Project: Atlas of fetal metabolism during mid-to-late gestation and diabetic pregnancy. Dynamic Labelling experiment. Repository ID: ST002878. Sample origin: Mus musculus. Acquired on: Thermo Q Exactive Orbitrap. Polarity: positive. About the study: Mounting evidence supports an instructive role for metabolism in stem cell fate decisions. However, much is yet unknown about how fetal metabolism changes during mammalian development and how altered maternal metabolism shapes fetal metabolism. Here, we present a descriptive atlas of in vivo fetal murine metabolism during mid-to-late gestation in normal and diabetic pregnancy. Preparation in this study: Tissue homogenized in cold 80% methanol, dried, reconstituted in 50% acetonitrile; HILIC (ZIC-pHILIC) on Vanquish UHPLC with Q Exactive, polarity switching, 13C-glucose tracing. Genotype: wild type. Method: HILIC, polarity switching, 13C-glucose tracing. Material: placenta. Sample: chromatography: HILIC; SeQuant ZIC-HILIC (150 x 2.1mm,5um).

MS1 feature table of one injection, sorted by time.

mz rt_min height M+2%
112.0991 0.30 6.5e3 -
197.1280 0.30 3.4e3 -
258.1526 0.35 2.6e3 -
112.1248 0.41 6.4e3 -
168.1380 0.52 3.2e3 -
98.0715 0.52 2.6e3 -
187.2246 0.52 2.3e3 -
294.0318 0.57 5.8e3 -
169.0969 0.57 3.5e3 -
191.1274 0.57 3.4e3 -
328.2012 0.57 3.3e3 -
207.1741 0.57 2.5e3 -
148.0967 0.57 2.3e3 -
165.1020 0.63 3.4e3 -
195.1126 0.63 3.3e3 -
278.2014 0.63 2.4e3 -
212.0795 0.68 8.6e3 -
258.2422 0.68 4.2e3 -
314.0165 0.68 2.9e3 -
482.4037 0.68 2.2e3 -
80.9483 0.74 4.8e3 -
140.9588 0.74 4.7e3 -
645.1243 0.74 2.8e3 -
204.1227 0.74 2.3e3 -
152.0704 0.80 3.0e3 -
101.0792 0.80 2.7e3 -
130.0650 0.80 2.3e3 -
526.4293 0.80 2.1e3 -
292.0348 0.85 1.9e4 -
380.8674 0.85 3.8e3 -
129.1022 0.85 2.1e3 -
154.0529 0.91 2.5e3 -
101.1077 0.91 2.5e3 -
208.0965 0.91 2.1e3 -
356.0604 0.96 3.4e3 -
200.2006 0.96 2.8e3 -
178.0351 0.96 2.6e3 -
192.1379 0.96 2.5e3 -
90.0917 1.02 4.9e4 -
112.0761 1.02 8.8e3 -
